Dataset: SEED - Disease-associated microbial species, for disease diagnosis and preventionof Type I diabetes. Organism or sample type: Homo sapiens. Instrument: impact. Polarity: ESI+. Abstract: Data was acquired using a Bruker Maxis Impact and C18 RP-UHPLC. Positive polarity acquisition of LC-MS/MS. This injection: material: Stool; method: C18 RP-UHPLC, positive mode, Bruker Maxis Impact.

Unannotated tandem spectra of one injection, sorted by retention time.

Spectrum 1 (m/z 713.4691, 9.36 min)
117.090|2
175.131|1
409.262|1
438.280|2
496.322|1
505.333|1
525.346|1
690.467|3
690.969|2
709.967|2
710.463|1
710.953|1
711.455|1
713.469|100

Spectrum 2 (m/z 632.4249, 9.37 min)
157.123|2
158.962|7
226.949|20
362.924|3
564.416|2
629.400|20
629.480|3
629.739|16
630.074|14
630.408|9
630.469|3
630.736|4
630.923|2
632.425|100

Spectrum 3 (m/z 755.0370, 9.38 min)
117.089|51
175.131|53
233.172|34
389.248|59
447.289|74
505.331|76
563.370|36
621.412|40
679.456|44
751.495|56
751.806|27
752.147|26
752.497|46
753.483|100

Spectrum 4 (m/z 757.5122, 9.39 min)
117.089|1
389.246|1
447.287|1
505.329|1
563.372|1
621.414|1
757.512|100

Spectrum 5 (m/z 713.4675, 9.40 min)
250.253|2
262.249|6
264.263|4
280.262|2
380.243|2
438.286|2
447.289|2
467.302|2
690.471|2
690.960|2
709.960|3
710.459|3
711.476|2
713.468|100

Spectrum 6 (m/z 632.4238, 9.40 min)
158.962|9
226.949|23
294.933|2
390.856|2
629.142|2
629.402|23
629.490|4
629.738|16
630.071|28
630.410|16
630.493|4
630.744|4
630.911|2
632.424|100

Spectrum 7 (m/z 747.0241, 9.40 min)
117.089|62
175.131|61
186.124|26
233.172|28
389.247|69
447.287|82
505.327|67
563.370|67
621.412|59
679.451|52
725.493|82
725.826|100
726.158|45
737.495|35

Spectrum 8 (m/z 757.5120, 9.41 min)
117.089|1
389.246|1
447.288|1
505.329|1
563.370|1
621.409|1
757.512|100

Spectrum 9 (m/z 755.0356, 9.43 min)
117.089|81
157.103|57
175.130|61
186.122|67
233.173|45
389.247|79
447.287|92
505.328|100
563.371|90
621.411|72
679.453|67
737.497|52
751.499|52
753.476|72

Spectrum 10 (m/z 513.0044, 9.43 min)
158.961|6
439.353|6
510.425|9
510.466|14
511.420|42
513.006|100

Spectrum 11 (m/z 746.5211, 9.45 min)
117.089|61
157.104|42
175.131|58
313.199|32
331.204|35
389.246|78
447.289|100
505.328|86
563.370|66
621.410|65
679.452|61
725.491|91
725.827|100
726.156|48

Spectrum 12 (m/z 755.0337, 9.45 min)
117.090|75
175.130|52
186.122|47
233.174|36
389.250|81
447.289|82
505.330|100
563.368|70
621.410|73
679.452|49
737.493|48
751.490|41
752.493|50
753.471|65

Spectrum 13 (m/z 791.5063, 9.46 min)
756.505|3
757.008|3
757.513|100
758.014|86
758.516|48
759.016|19
759.519|5
791.503|3

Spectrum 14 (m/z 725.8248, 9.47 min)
195.000|1
438.284|2
447.286|2
467.298|2
496.324|2
505.335|2
525.852|1
722.118|1
722.457|6
722.791|5
723.129|3
723.468|2
724.119|2
725.824|100

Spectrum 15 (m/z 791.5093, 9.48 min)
467.306|2
756.499|6
757.000|4
757.404|2
757.511|100
758.013|83
758.514|44
759.015|18
759.523|5
787.535|3
788.030|3
791.519|3

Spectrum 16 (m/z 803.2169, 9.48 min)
226.945|3
438.283|3
496.325|4
525.348|4
736.524|6
737.528|3
757.512|3
758.013|3
800.508|5
800.839|4
801.181|2
801.466|3
801.527|3
803.214|100

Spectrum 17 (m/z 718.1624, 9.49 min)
262.249|100
263.253|58
380.243|83
380.740|45
409.259|65
438.286|55
447.289|52
467.303|64
496.321|49
525.346|82
714.790|49
714.975|43
715.107|50
715.447|66

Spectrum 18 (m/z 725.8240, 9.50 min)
117.089|2
438.281|1
447.287|1
467.305|1
505.327|1
621.409|2
679.448|1
722.122|2
722.461|5
722.797|4
723.122|2
723.464|3
724.109|4
725.824|100

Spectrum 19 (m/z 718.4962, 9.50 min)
194.996|18
262.249|20
263.252|21
380.244|21
389.244|19
409.262|29
438.283|42
447.284|30
467.304|34
496.323|38
496.828|17
525.350|21
554.365|18
716.780|100

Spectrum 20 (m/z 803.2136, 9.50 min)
389.245|2
438.283|2
447.287|2
525.345|2
736.524|3
737.524|3
757.508|2
800.188|3
800.475|3
800.524|3
801.180|2
801.484|3
801.550|3
803.213|100

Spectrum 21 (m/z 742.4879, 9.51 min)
115.073|4
226.948|3
447.287|4
505.327|4
563.369|4
621.414|3
717.797|3
718.127|3
725.490|4
725.835|2
739.117|3
739.464|3
740.559|11
742.488|100

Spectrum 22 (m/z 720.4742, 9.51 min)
389.243|14
409.263|22
438.282|18
447.286|19
467.303|16
496.325|22
525.344|20
554.371|14
717.118|21
717.461|52
717.794|52
718.133|31
718.473|24
720.473|100

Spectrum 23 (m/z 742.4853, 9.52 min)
117.088|3
175.129|2
226.947|2
505.335|2
717.463|2
717.800|4
719.487|3
719.983|2
725.494|4
725.828|3
739.491|2
740.506|2
740.559|6
742.487|100

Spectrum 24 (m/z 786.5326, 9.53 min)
389.247|1
505.332|1
563.367|1
756.505|1
757.006|1
757.512|5
758.010|4
758.511|1
783.526|2
783.583|1
783.860|2
784.206|1
784.527|2
786.531|100

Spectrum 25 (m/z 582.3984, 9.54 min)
158.961|4
226.949|6
240.915|10
262.863|3
280.909|4
308.902|5
330.880|11
337.099|3
422.819|3
579.430|5
579.484|3
580.386|5
580.449|5
582.395|100

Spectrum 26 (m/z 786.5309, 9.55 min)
117.088|1
175.130|1
233.170|1
389.248|1
447.285|1
505.329|1
563.373|1
621.407|1
679.453|1
757.508|1
758.012|1
783.525|1
783.857|1
786.531|100

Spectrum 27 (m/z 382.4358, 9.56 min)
90.977|4
177.052|4
382.437|100

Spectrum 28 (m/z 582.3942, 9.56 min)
90.975|6
107.969|3
158.960|4
226.946|4
240.914|10
308.904|3
330.885|6
558.005|3
579.411|4
579.480|4
580.392|5
580.455|5
582.394|100

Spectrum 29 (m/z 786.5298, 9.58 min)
117.089|1
389.244|1
447.285|1
505.325|1
563.368|1
621.409|1
679.451|1
786.530|100

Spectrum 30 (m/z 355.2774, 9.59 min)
90.976|10
158.961|6
355.276|100

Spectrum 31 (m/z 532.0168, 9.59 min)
90.973|2
158.961|5
226.948|4
337.099|2
447.280|2
505.327|2
529.314|3
529.373|3
529.534|3
530.013|3
530.347|3
530.419|4
532.017|100

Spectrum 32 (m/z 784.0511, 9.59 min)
157.100|47
175.130|68
186.122|44
389.246|88
447.287|91
505.327|100
563.370|68
564.376|46
621.409|73
679.453|52
780.490|46
780.835|85
781.165|82
781.509|60

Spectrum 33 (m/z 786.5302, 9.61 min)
389.244|1
447.286|1
505.325|1
563.369|1
679.452|1
786.530|100

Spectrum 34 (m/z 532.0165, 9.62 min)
158.961|3
226.947|3
409.257|2
529.358|2
529.533|3
530.308|2
530.343|3
530.420|2
532.016|100

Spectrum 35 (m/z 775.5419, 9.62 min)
117.088|74
157.101|33
175.129|56
233.171|42
331.202|37
389.245|97
447.286|99
505.327|100
506.328|26
563.369|68
564.374|26
621.410|83
679.454|57
737.489|47

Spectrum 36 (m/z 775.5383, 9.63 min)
117.089|70
157.101|31
175.130|53
233.172|29
331.204|33
389.245|58
447.284|100
505.327|83
563.369|62
621.407|60
679.451|41
737.490|32
772.009|28
772.513|28

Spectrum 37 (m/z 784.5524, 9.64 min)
117.088|54
175.129|43
186.120|42
233.170|39
389.247|74
447.285|97
505.327|100
563.368|85
621.409|89
679.452|64
737.490|53
780.835|42
781.171|58
781.507|47

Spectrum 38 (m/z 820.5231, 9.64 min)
785.530|3
786.529|100
787.031|86
787.532|52
788.033|17
788.536|5
803.203|3

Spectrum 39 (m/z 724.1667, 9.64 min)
409.255|25
467.302|24
496.321|22
505.333|21
525.336|20
702.784|38
703.123|28
720.516|20
721.454|100
721.535|32
721.786|76
721.971|23
722.127|80
722.463|64

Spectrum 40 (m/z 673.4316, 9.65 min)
158.961|8
197.975|8
226.952|8
265.957|7
365.129|10
670.439|9
670.749|7
671.083|15
671.433|16
671.751|10
671.915|9
673.440|100

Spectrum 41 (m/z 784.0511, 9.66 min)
117.089|69
175.129|55
186.121|43
389.245|82
447.284|100
448.289|45
505.325|86
563.363|86
621.408|74
679.448|72
737.492|54
780.835|60
781.172|72
781.504|45

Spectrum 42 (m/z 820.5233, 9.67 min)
785.517|3
786.027|3
786.529|100
787.030|87
787.533|52
788.034|16
788.533|4
802.873|3
803.210|4
816.552|2

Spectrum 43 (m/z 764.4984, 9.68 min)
115.072|6
117.089|7
157.122|6
175.130|7
184.071|6
226.946|18
744.500|6
745.502|4
761.490|10
761.564|5
761.823|5
762.248|4
762.502|5
764.497|100

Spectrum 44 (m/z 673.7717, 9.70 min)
90.974|6
158.962|8
226.946|16
265.958|10
337.098|9
357.269|6
365.131|28
670.412|8
670.743|7
671.444|16
671.759|8
672.108|7
672.179|8
673.772|100

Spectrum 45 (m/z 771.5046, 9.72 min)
158.961|2
226.947|12
505.327|3
563.371|3
621.405|3
679.453|2
725.479|2
725.821|4
726.153|2
751.820|2
769.414|3
769.511|2
769.917|3
771.503|100

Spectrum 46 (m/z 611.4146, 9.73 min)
134.999|3
226.947|2
252.873|2
337.098|4
607.894|3
608.150|11
608.404|9
608.489|5
608.655|5
609.130|2
609.346|2
609.410|3
611.413|100

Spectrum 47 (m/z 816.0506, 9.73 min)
186.120|1
226.946|1
447.286|1
563.366|1
786.530|11
787.029|7
787.533|2
788.027|1
812.526|1
813.450|2
813.942|2
814.167|2
814.516|3
816.050|100

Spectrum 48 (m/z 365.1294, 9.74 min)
90.974|66
105.032|5
158.960|63
184.887|5
226.949|21
243.094|6
300.881|6
363.205|6
365.129|100

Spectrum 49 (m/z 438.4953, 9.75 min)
129.986|1
186.214|1
214.248|1
242.277|1
243.285|1
270.311|1
436.389|4
438.495|100

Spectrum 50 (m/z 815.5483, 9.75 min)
117.088|1
186.120|1
389.244|1
447.283|1
505.328|1
563.365|1
621.409|1
786.525|2
787.030|1
815.548|100

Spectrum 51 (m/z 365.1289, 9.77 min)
90.975|76
158.961|54
184.883|7
226.947|13
243.095|4
365.127|100

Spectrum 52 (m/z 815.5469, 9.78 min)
117.089|1
389.244|1
447.284|1
505.326|1
563.367|1
621.408|1
679.452|1
737.488|1
815.548|100

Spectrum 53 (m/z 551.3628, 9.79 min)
90.973|1
447.286|1
548.457|1
549.405|1
549.459|1
549.497|1
551.361|100

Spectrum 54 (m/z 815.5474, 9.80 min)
117.088|1
389.243|1
447.285|1
505.326|1
563.365|1
621.409|1
679.446|1
815.548|100

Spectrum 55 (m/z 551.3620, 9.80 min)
222.901|1
240.912|1
438.277|1
548.441|1
549.432|1
549.464|1
549.502|1
551.362|100

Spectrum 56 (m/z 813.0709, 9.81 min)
117.088|69
157.100|58
175.129|83
186.120|53
233.172|40
389.245|87
447.286|84
505.325|100
563.365|80
564.370|40
621.407|90
622.408|51
679.448|79
795.525|40

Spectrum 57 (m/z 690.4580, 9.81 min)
90.975|4
158.961|9
216.917|11
218.917|3
226.948|12
625.411|3
639.784|4
687.125|3
687.185|4
687.459|6
688.127|3
688.446|5
688.784|4
690.459|100

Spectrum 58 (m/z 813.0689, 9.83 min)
117.088|67
157.100|45
175.129|45
186.120|44
389.244|71
447.285|71
505.324|91
506.328|32
563.368|100
621.410|83
679.447|75
680.450|35
737.488|59
795.530|48

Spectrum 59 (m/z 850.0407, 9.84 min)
815.548|100
816.049|77
816.551|42
817.052|19
817.554|4

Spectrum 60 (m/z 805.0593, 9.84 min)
117.089|10
175.130|6
389.243|10
447.286|13
505.324|8
563.366|9
621.406|8
679.448|8
737.491|6
795.532|5
801.527|6
802.874|74
803.209|100
803.543|67

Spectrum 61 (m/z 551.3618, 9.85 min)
142.935|2
380.234|1
389.244|1
447.287|1
549.515|1
551.361|100

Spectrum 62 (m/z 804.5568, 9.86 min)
117.089|10
175.129|10
389.242|14
447.284|12
505.327|11
563.368|12
621.408|11
679.450|8
800.525|10
801.026|33
801.529|22
802.027|8
802.873|100
804.548|8

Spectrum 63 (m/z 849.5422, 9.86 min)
814.538|2
815.042|2
815.548|100
816.049|92
816.551|50
817.053|22
817.556|5
818.061|2

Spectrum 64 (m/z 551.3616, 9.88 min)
142.936|3
389.241|1
447.284|1
548.477|1
549.438|1
549.516|1
551.362|100

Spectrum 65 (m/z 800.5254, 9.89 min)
117.088|7
175.129|4
233.172|4
313.191|5
331.201|4
389.242|11
447.285|8
505.326|7
563.364|7
621.406|7
679.446|6
737.490|5
795.532|4
800.525|100

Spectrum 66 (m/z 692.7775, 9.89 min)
158.962|10
216.917|15
218.914|5
226.948|20
352.895|7
357.269|4
420.877|4
625.402|6
675.927|5
689.471|7
690.095|5
690.451|5
690.953|8
692.784|100

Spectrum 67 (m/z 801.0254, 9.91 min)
115.072|3
117.088|6
157.118|3
175.129|3
389.244|6
447.283|7
505.326|6
563.365|5
621.403|4
679.450|4
737.486|4
777.519|3
795.541|4
801.027|100

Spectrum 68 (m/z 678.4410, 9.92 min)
158.961|4
216.918|4
226.948|5
337.098|50
338.105|6
365.128|100
366.130|21
640.927|4
664.680|4
675.428|5
675.671|4
675.934|6
676.448|4
678.441|84

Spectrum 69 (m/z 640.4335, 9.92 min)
90.973|2
158.961|3
164.917|2
226.940|3
322.861|2
325.191|5
337.100|3
614.733|3
637.178|8
637.436|10
637.680|4
638.404|3
638.743|7
640.435|100

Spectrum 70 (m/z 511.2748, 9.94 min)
142.936|100
144.931|6
158.959|5
240.909|5
337.096|7
508.448|6
508.557|5
509.249|7
509.397|5
509.447|10

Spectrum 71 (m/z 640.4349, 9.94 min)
158.960|3
164.920|3
226.945|4
337.100|2
390.846|3
636.957|2
637.168|6
637.338|2
637.428|6
637.674|3
637.919|3
638.404|3
638.749|5
640.435|100

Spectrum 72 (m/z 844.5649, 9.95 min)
117.088|1
186.120|1
226.948|1
447.283|1
505.327|1
815.544|8
816.049|6
816.558|1
841.571|5
841.902|7
842.235|5
842.570|4
842.904|2
844.568|100

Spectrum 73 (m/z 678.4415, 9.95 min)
158.961|3
226.948|5
337.099|45
338.100|8
339.106|3
365.128|100
366.132|20
641.441|2
654.086|3
675.436|9
676.438|6
676.574|2
676.779|3
678.444|73

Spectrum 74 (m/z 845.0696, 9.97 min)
117.088|1
447.289|1
563.366|1
621.403|1
815.548|2
816.052|1
841.570|2
841.905|3
842.239|2
842.565|1
842.907|1
843.560|3
845.071|100

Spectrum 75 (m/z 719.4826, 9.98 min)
158.960|3
164.917|4
226.946|5
330.882|5
371.236|3
438.279|5
467.298|4
496.323|4
538.511|12
716.786|11
717.126|24
717.463|15
717.793|16
719.480|100

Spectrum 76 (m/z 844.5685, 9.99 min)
117.088|1
186.121|1
389.244|1
447.286|1
505.325|1
563.367|1
621.407|1
679.447|1
841.568|1
841.903|1
842.237|1
842.577|1
844.569|100

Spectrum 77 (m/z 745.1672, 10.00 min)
226.946|4
262.248|6
725.486|8
725.824|9
726.156|5
727.142|3
741.482|14
741.554|5
741.814|26
742.149|18
742.484|10
742.557|3
742.818|6
745.167|100

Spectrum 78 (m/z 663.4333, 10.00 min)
158.961|6
226.945|9
320.857|4
365.138|3
632.423|3
642.911|3
660.425|7
660.930|3
661.427|5
661.900|4
663.436|100

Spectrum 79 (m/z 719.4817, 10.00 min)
158.959|4
226.947|16
409.764|5
467.304|6
538.512|13
698.461|5
700.939|4
701.188|5
716.444|5
716.784|10
717.129|10
717.464|19
717.798|16
719.480|100

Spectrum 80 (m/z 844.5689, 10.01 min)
447.285|1
505.324|1
563.362|1
621.409|1
679.451|1
841.569|1
841.904|1
842.237|1
844.568|100

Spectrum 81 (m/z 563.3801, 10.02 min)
90.974|18
117.088|19
158.961|45
175.131|13
226.947|100
331.203|13
351.219|15
371.233|15
389.243|42
409.257|14
409.759|15
438.276|17
447.286|34
561.394|21

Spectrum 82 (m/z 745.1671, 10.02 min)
226.946|5
262.247|11
263.251|3
725.486|6
725.818|7
726.156|5
726.813|4
727.133|4
741.482|15
741.816|26
742.147|23
742.483|12
742.821|5
745.167|100

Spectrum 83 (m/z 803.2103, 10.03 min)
226.946|4
438.276|1
448.285|1
467.307|1
496.321|2
554.349|1
583.388|1
737.490|1
745.175|2
795.529|2
800.526|7
801.023|6
801.523|3
803.209|100

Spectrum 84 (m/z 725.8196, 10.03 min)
158.962|2
216.918|2
226.947|8
496.331|2
690.186|2
712.461|2
722.134|2
722.461|4
722.808|2
723.195|2
723.471|4
723.781|2
724.108|3
725.821|100

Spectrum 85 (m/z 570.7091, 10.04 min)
570.036|2
570.370|2
570.533|1
570.709|94
570.820|1
571.043|100

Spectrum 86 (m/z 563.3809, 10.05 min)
90.974|18
117.089|26
158.960|69
226.947|100
313.193|19
331.199|22
351.218|20
380.241|22
389.242|28
409.260|33
438.281|28
447.285|32
467.301|17
505.326|22

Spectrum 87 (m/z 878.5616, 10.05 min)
843.561|2
844.570|100
845.071|95
845.572|54
846.073|21
846.582|6

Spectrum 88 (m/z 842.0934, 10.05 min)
117.088|68
157.118|37
175.129|58
186.120|58
226.947|41
389.243|69
447.284|78
505.326|100
563.366|85
621.407|73
679.450|86
680.446|37
737.486|60
795.531|49

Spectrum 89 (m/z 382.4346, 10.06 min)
90.974|8
382.434|100

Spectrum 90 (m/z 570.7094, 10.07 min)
447.284|1
570.709|100

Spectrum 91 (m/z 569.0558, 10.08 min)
90.974|21
158.961|55
164.916|7
226.946|100
313.195|6
331.204|7
389.246|13
409.260|8
447.284|11
496.319|8
505.329|10
525.339|7
563.363|11
567.385|6
